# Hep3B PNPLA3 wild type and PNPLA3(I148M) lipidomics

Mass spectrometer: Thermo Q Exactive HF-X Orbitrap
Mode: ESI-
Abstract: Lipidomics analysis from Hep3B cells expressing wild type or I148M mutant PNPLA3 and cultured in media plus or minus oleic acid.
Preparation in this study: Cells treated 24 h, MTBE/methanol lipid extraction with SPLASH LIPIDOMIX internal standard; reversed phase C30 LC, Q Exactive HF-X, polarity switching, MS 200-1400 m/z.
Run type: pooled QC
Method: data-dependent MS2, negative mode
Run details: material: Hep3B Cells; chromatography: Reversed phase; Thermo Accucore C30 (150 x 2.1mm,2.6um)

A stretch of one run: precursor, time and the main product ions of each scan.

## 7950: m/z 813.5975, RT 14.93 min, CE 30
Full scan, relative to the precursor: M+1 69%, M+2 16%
57.0230(167) / 68.9946(519) / 77.0316(186) / 89.0962(171) / 112.9846(999) / 215.8176(255) / 302.8331(579) / 584.6405(216) / 701.8859(210)

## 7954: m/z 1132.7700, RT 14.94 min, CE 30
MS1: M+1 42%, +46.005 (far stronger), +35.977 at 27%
89.0233(999) / 101.0232(812) / 113.0231(535) / 119.0342(372) / 125.9661(213) / 143.0341(297) / 143.8642(241) / 161.0448(613) / 165.7977(261) / 172.0123(209) / 179.0556(554) / 221.0662(576) / 302.8351(479) / 526.5952(252) / 646.6136(525) / 744.9171(233) / 791.1550(237) / 804.6262(268)

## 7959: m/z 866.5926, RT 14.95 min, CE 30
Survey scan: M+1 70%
74.3219(421) / 88.8018(334) / 91.6920(440) / 132.3487(342) / 140.2292(355) / 170.9811(336) / 214.6419(781) / 214.6523(594) / 216.2954(421) / 302.8267(999) / 339.3264(404)

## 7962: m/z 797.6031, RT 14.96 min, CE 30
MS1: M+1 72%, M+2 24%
68.9945(270) / 72.0402(278) / 112.9844(999) / 138.0043(244) / 198.7913(246) / 302.8378(440) / 303.9066(278) / 418.0388(317) / 548.4738(281)

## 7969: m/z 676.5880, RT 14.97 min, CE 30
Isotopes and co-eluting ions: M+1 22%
88.0270(375) / 93.0910(416) / 96.1288(383) / 103.0195(452) / 104.0374(380) / 228.0969(424) / 271.7693(463) / 302.8252(999) / 415.8943(540) / 527.8008(533) / 579.6879(449) / 608.8408(440) / 644.8966(458)

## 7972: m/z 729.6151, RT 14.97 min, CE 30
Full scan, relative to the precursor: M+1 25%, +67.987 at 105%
78.0750(668) / 93.0869(652) / 132.9485(699) / 147.9334(625) / 216.9892(802) / 271.2250(620) / 302.8244(995) / 302.8837(747) / 395.0192(606) / 453.2328(756) / 555.0965(759) / 687.3118(999)

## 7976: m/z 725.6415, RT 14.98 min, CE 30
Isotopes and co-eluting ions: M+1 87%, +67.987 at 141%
75.9891(613) / 84.0682(594) / 99.9773(674) / 102.0128(616) / 204.1503(720) / 268.2680(717) / 302.8354(999) / 605.3549(792) / 618.0734(759) / 621.5662(705)

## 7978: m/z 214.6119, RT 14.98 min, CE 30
62.0738(999) / 80.0594(926) / 85.9766(824) / 170.1619(782)

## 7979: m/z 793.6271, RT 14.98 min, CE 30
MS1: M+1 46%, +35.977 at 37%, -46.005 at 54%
78.9290(297) / 112.9847(592) / 270.2391(281) / 302.8301(999) / 347.3929(310) / 368.9557(288) / 536.0438(314) / 604.8342(317) / 651.1077(340)

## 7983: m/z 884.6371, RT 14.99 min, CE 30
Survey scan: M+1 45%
85.9018(658) / 97.9330(527) / 146.0434(659) / 214.9992(576) / 232.8723(590) / 254.0402(542) / 302.8366(999) / 335.2951(630) / 552.1224(655) / 771.0070(671) / 804.9548(589)

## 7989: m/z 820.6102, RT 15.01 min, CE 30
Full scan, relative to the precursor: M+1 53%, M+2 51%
83.8842(653) / 116.8842(588) / 180.8511(643) / 262.8651(654) / 302.8382(999) / 321.8697(673) / 515.0154(627) / 671.4704(610) / 689.2405(698) / 701.7640(919) / 701.9426(997)

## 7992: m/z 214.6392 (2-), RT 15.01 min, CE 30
51.5869(400) / 56.2224(365) / 59.4139(383) / 64.3768(469) / 110.9981(401) / 129.3362(427) / 140.3048(399) / 141.4979(377) / 214.6419(999) / 234.0761(384) / 248.5658(403)

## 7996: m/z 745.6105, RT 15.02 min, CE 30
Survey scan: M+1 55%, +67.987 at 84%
161.1228(500) / 168.0246(468) / 168.0418(619) / 281.2486(999) / 282.0119(468) / 282.2519(683) / 302.8229(685) / 343.8162(463) / 400.8527(518) / 483.5019(489) / 555.7179(603) / 592.4751(528) / 742.2081(446)

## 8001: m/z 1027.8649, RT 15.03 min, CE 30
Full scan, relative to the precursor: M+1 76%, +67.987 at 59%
187.7798(373) / 302.8210(999) / 302.8418(939) / 499.1581(452) / 613.1653(402) / 668.5914(405) / 702.1698(556) / 786.9916(388) / 987.8849(392)

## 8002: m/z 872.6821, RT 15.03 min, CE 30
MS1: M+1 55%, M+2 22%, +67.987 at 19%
69.9897(294) / 77.9652(277) / 89.0235(349) / 221.9286(290) / 269.3180(334) / 302.8371(999) / 309.8049(327) / 309.8743(323) / 319.2390(281) / 361.3079(296) / 439.9078(329) / 462.2708(353) / 701.5114(468) / 707.7700(363)

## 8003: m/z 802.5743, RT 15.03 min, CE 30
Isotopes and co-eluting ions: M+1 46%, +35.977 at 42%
94.0827(465) / 150.0966(497) / 288.9295(540) / 302.8262(999) / 341.1653(478) / 384.1735(605) / 433.2527(525) / 449.3950(533) / 506.2156(500) / 533.5740(556) / 694.8606(577) / 782.1069(613)

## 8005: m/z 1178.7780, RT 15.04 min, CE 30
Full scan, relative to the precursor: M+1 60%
89.0233(828) / 101.0233(999) / 108.9901(152) / 113.0233(483) / 119.0342(165) / 131.0342(163) / 143.0339(505) / 161.0446(851) / 179.0555(777) / 221.0664(813) / 302.8331(445) / 304.8253(192) / 348.9580(171) / 433.2271(148) / 520.2439(165) / 646.6135(525) / 706.3943(171) / 1093.4695(182)

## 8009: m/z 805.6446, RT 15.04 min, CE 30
62.9259(370) / 120.9848(472) / 167.8515(396) / 211.0483(409) / 302.8262(999) / 302.8515(515) / 353.9599(438) / 354.0858(396) / 396.1436(419) / 538.3146(435) / 714.0721(450) / 791.8942(516)

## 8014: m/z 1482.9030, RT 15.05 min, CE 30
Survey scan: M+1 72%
141.9529(202) / 155.8532(187) / 169.9265(211) / 290.0883(999) / 302.8194(707) / 302.8413(884) / 342.0330(198) / 519.9467(215) / 609.2830(201) / 713.3834(317) / 741.7219(218) / 751.0664(240)

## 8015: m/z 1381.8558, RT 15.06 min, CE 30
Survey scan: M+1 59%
113.0233(525) / 113.9538(225) / 180.9418(239) / 206.1991(219) / 302.8367(999) / 328.7325(257) / 399.0902(253) / 409.3756(259) / 442.0356(268) / 511.3645(293) / 617.5344(260) / 702.5930(376) / 839.4840(317) / 919.6326(249)

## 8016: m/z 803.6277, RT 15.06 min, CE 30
57.9803(421) / 106.8867(419) / 195.9310(524) / 302.8272(999) / 335.8541(461) / 386.8538(460) / 612.0689(485) / 650.1354(484) / 750.2388(594)

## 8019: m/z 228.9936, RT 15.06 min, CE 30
68.9946(178) / 80.0516(41) / 106.0643(46) / 112.9845(999) / 140.9151(43) / 142.9971(44) / 182.9880(287) / 191.1805(49) / 214.9617(49)

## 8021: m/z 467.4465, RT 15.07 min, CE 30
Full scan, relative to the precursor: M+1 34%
53.9986(354) / 59.0507(381) / 129.1420(395) / 138.8557(379) / 140.1579(411) / 211.1458(599) / 211.1704(795) / 256.1422(363) / 302.8261(511) / 336.1910(388) / 389.9375(484) / 401.9850(473) / 467.4469(999)

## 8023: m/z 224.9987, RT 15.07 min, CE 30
111.0052(999) / 111.9609(250) / 113.1488(263) / 127.0133(295) / 139.9825(286) / 164.8945(476) / 181.0078(291) / 192.8903(397) / 224.9985(865)

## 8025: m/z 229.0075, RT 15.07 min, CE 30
59.9617(54) / 67.9063(60) / 68.9946(115) / 95.9455(50) / 104.9718(47) / 112.9845(999) / 140.8910(51) / 182.9879(374)

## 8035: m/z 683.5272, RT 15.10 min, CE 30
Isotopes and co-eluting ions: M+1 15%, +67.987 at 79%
58.0875(794) / 73.9222(807) / 132.1569(687) / 221.1386(718) / 293.1924(798) / 302.8266(904) / 347.7310(999) / 601.3741(997) / 606.3403(844)

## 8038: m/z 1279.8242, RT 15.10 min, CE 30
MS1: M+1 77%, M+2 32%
113.0234(287) / 130.9572(200) / 135.1174(185) / 154.9103(209) / 266.1559(207) / 281.9176(212) / 290.0888(999) / 302.8336(392) / 351.1004(221) / 369.2066(233) / 451.8289(206) / 542.1819(264) / 578.5428(247) / 855.5506(237)

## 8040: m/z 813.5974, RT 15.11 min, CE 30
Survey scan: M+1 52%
62.0652(355) / 68.9946(370) / 112.9845(999) / 170.0869(209) / 250.1249(229) / 302.8368(744) / 350.6805(242) / 365.1843(198) / 384.3911(228) / 524.3647(236) / 640.2236(239) / 701.8455(235) / 764.0854(230)

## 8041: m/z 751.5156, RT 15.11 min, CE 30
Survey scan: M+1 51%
62.0464(452) / 68.0905(476) / 70.0230(499) / 105.1023(389) / 112.9844(999) / 117.0327(436) / 117.8842(458) / 178.9772(425) / 226.9247(515) / 290.7581(414) / 302.8228(867) / 384.9979(480) / 392.3032(446) / 408.1697(610) / 454.9225(409) / 464.3692(427) / 521.7346(492) / 542.8340(570)

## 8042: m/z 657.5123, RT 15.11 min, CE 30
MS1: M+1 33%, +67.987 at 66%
82.1150(835) / 181.0329(841) / 302.8321(999) / 326.8673(890) / 613.0064(855)

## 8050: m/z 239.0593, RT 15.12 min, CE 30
59.9569(99) / 120.0301(106) / 195.1382(242) / 223.0281(999)

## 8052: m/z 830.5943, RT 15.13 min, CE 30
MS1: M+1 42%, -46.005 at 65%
62.0413(271) / 65.0178(297) / 80.9090(264) / 104.9623(345) / 149.9709(287) / 167.0951(290) / 281.2481(999) / 302.8205(560) / 302.8408(690) / 361.7430(320) / 544.6358(365) / 694.1786(331) / 700.8524(331) / 700.9205(289) / 733.2388(330) / 757.7902(353)

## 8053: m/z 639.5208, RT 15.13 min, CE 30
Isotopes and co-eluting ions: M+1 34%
62.0596(298) / 111.0332(204) / 111.1288(194) / 112.0622(204) / 113.9868(216) / 132.8858(214) / 140.1579(220) / 235.2728(230) / 302.8297(999)

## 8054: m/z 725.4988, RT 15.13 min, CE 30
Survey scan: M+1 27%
83.9599(518) / 112.9844(999) / 114.0339(586) / 148.1053(510) / 167.0781(508) / 302.8269(773) / 316.0019(606)

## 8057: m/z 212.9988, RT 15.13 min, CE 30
118.9232(107) / 168.9886(999)

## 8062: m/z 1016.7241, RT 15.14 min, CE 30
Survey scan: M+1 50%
126.0239(496) / 129.8794(494) / 137.1491(545) / 302.8369(999) / 315.0265(647) / 442.8484(627) / 571.5914(604) / 669.9965(653) / 690.1769(558) / 720.2374(575) / 768.9521(569)

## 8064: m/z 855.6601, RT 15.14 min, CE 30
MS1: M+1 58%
62.0607(442) / 75.0153(311) / 102.9354(309) / 148.9753(310) / 167.9264(294) / 302.8179(726) / 302.8385(999) / 304.8829(325) / 441.4131(374) / 515.7257(358) / 597.9065(358) / 648.1017(350) / 701.0622(368) / 762.9919(374)

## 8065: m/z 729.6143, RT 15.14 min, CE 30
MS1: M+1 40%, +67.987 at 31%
54.9061(287) / 62.0837(270) / 71.0964(234) / 95.1096(268) / 140.9423(277) / 195.2029(294) / 288.7980(242) / 302.8242(999) / 365.8103(259) / 431.1814(314) / 617.1675(300) / 702.0107(494)

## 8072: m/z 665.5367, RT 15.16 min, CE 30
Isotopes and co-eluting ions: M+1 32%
62.9701(489) / 79.0971(427) / 97.1022(462) / 128.0755(529) / 142.8634(436) / 302.8286(999) / 320.1563(455) / 442.1701(527) / 485.4131(523)

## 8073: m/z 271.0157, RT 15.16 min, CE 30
112.9845(999) / 118.8856(175) / 129.9979(189) / 158.8752(212) / 172.0183(186) / 226.1096(209) / 244.1341(191)

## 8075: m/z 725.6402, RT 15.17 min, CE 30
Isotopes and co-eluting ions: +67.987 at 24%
55.9588(496) / 112.9845(804) / 302.8294(999) / 309.0023(694) / 311.6748(613) / 318.1852(663) / 327.1216(658) / 360.1421(563) / 513.9576(659) / 572.2089(647)

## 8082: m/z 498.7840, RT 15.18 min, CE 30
170.0541(239) / 215.0871(999) / 297.0900(249) / 297.9808(322) / 302.8254(284) / 437.3387(285)

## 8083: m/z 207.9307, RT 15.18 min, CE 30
58.4469(921) / 58.6914(923) / 62.5439(999) / 62.7105(848) / 87.4750(895) / 99.1083(834) / 109.3732(836) / 135.9673(892) / 139.2520(908) / 155.8685(852) / 187.7204(982)

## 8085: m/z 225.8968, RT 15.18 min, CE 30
50.9135(334) / 71.0721(389) / 112.9841(485) / 132.8791(396) / 132.9097(387) / 209.2557(397) / 214.1810(999)

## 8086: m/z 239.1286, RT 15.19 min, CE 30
52.0200(108) / 60.0370(105) / 62.0554(161) / 129.9782(96) / 154.0628(121) / 163.1141(105) / 195.1385(260) / 223.0279(999)

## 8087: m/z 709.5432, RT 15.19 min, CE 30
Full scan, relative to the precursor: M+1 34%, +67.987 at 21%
54.8987(999) / 58.8958(783) / 176.8476(975) / 208.0374(937) / 264.3264(997) / 353.7206(878) / 421.0887(930)

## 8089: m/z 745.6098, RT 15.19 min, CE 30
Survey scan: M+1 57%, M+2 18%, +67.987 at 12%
84.9531(864) / 243.3029(999) / 281.2487(894) / 302.8384(960) / 369.7751(817) / 425.3927(834) / 451.9575(786) / 456.1490(803)

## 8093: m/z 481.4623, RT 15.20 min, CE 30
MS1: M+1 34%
204.9730(750) / 275.7075(839) / 286.9944(849) / 360.2346(863) / 427.1600(797) / 481.4572(999)

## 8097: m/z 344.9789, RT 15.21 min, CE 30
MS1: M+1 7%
76.9459(241) / 125.8887(244) / 140.1224(261) / 202.2327(241) / 219.7987(256) / 280.9828(999) / 302.8177(437) / 302.8381(733)

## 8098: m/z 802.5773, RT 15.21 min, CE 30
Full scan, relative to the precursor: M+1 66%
133.0363(601) / 134.0835(615) / 180.8993(703) / 197.9985(717) / 217.2512(617) / 302.8262(999) / 327.9727(633) / 462.9437(634) / 524.6846(698) / 748.6628(639)

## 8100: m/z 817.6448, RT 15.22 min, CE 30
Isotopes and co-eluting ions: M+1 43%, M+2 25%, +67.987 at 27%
61.9542(764) / 121.0272(922) / 125.1533(818) / 168.9792(750) / 178.1205(946) / 332.1986(999) / 333.2833(871) / 335.2753(843) / 537.6994(785) / 734.7934(802)

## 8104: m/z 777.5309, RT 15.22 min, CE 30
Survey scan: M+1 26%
112.9843(999) / 194.8359(745) / 213.2599(701) / 296.8146(768) / 302.8352(850) / 345.7686(764) / 487.7173(847) / 621.6016(791) / 687.9149(800) / 764.7546(762)

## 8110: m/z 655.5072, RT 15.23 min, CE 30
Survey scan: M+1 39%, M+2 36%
71.5770(347) / 134.7724(320) / 152.4632(390) / 178.6909(315) / 214.6334(772) / 214.6448(999) / 218.8528(312) / 265.5642(321) / 302.8268(418) / 304.8050(311)

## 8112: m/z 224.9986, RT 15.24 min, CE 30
94.1106(208) / 111.0052(999) / 181.0073(502) / 203.0101(220) / 224.9989(619)

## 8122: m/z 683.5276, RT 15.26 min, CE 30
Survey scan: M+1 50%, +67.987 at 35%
62.0595(353) / 123.0211(362) / 148.0960(356) / 179.9840(372) / 194.0930(322) / 300.1057(329) / 302.8227(999) / 602.3993(436) / 625.3776(421)

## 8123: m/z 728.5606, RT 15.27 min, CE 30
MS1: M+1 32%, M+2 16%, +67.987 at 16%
55.0097(521) / 196.2399(418) / 210.8958(393) / 281.2488(999) / 380.9702(419) / 406.8289(383) / 549.6471(442) / 569.3441(426) / 589.4210(390) / 616.7041(400)

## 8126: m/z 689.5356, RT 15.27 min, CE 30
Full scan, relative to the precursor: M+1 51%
67.9830(899) / 269.2478(699) / 302.8307(999) / 322.0828(743) / 401.9276(823) / 443.6805(733) / 502.7386(916) / 521.2263(744) / 537.2036(759) / 582.2447(793) / 603.1061(696)

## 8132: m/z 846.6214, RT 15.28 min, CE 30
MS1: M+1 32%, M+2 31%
82.8716(430) / 87.8981(468) / 107.9240(411) / 139.8704(467) / 140.0234(422) / 302.8329(999) / 311.2210(488) / 402.0409(497) / 434.9087(540) / 488.5922(525) / 522.6772(619) / 528.4118(600) / 746.7756(676)

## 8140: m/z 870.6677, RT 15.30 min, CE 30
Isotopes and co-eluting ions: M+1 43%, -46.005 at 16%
62.0774(422) / 153.9569(215) / 252.7761(244) / 302.8313(999) / 377.8003(224) / 482.3081(304) / 538.2683(244)

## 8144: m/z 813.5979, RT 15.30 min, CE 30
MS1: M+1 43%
64.8965(309) / 112.9845(999) / 187.1477(313) / 302.8354(382) / 407.0934(327) / 422.8296(385) / 441.0259(444) / 442.3205(345) / 482.9248(362) / 689.3798(372)

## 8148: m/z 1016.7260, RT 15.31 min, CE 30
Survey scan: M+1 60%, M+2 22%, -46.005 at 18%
96.8908(682) / 202.0645(629) / 217.7958(712) / 302.8307(999) / 392.4373(770) / 433.3006(679) / 585.4548(800)

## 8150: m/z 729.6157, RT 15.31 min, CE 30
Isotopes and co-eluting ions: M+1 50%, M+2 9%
52.0392(197) / 56.0058(173) / 281.2485(392) / 282.2521(214) / 298.1735(245) / 302.8076(159) / 302.8137(221) / 302.8320(999) / 463.6920(215) / 514.9272(208) / 545.0264(236) / 565.4641(186) / 702.4711(293)

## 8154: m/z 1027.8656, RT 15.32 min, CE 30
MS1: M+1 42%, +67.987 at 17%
106.9090(181) / 117.8820(231) / 135.8929(192) / 205.8845(220) / 218.1229(195) / 272.7374(217) / 302.8272(999) / 318.1856(235) / 325.3954(193) / 452.3792(201) / 519.0637(211) / 711.6115(218) / 757.1780(224)

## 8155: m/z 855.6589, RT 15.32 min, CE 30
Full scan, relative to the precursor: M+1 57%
61.9526(707) / 133.9304(637) / 166.0839(783) / 298.9485(779) / 302.8361(999) / 795.8839(781)

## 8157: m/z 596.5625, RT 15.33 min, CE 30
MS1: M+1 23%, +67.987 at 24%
105.9618(748) / 260.2781(781) / 350.2107(999) / 513.0538(910)

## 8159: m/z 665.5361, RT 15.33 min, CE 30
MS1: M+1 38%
106.9437(449) / 256.1528(482) / 302.8281(999) / 593.6829(550)

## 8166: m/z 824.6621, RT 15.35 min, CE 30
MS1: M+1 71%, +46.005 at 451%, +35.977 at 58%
71.0604(562) / 89.0232(752) / 158.8129(605) / 223.8382(574) / 252.1108(620) / 286.2257(526) / 302.8281(999) / 379.0772(568) / 513.9392(516) / 516.6716(591) / 529.8156(623) / 707.6015(587)

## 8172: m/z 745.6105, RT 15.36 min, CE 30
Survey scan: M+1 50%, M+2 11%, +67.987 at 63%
103.1139(606) / 117.1349(606) / 185.8911(603) / 218.7510(801) / 232.1085(642) / 285.8078(685) / 302.8224(999) / 331.7256(646) / 349.9565(698) / 514.7908(746)

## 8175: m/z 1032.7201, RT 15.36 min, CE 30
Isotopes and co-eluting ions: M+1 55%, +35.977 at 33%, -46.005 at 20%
79.0586(590) / 88.0536(714) / 126.9370(714) / 136.9503(666) / 146.0659(663) / 249.1137(740) / 323.1763(999) / 356.2618(775) / 356.3555(711) / 474.9403(773) / 558.9003(878) / 667.1941(786) / 879.6932(734)

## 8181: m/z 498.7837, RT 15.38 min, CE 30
146.9376(999) / 168.0568(463) / 191.1849(478) / 215.1263(438) / 302.8343(536) / 329.7093(512) / 336.8514(538) / 359.3695(469)

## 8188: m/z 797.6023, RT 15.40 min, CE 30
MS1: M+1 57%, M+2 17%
62.0777(256) / 68.9947(337) / 112.9844(606) / 302.8320(999) / 407.8337(256) / 701.5192(216)

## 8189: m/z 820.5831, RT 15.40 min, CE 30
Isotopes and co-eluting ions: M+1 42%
88.9086(851) / 104.1039(746) / 128.8283(999) / 156.8043(766) / 370.7993(771) / 430.1712(830) / 462.9009(769) / 547.2823(868) / 623.7684(761) / 712.4257(869)

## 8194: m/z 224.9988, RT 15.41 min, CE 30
54.9887(202) / 60.9848(200) / 68.9945(203) / 111.0051(999) / 123.9887(291) / 163.8870(340) / 164.8946(434) / 181.0080(269) / 192.8896(349) / 224.9987(665)

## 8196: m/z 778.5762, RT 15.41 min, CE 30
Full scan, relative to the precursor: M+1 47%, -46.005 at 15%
60.9796(305) / 64.0752(305) / 65.9009(303) / 87.9407(304) / 117.0773(307) / 160.0998(381) / 257.1404(300) / 276.3040(278) / 288.3592(287) / 290.0963(352) / 303.2321(999) / 569.2655(315)
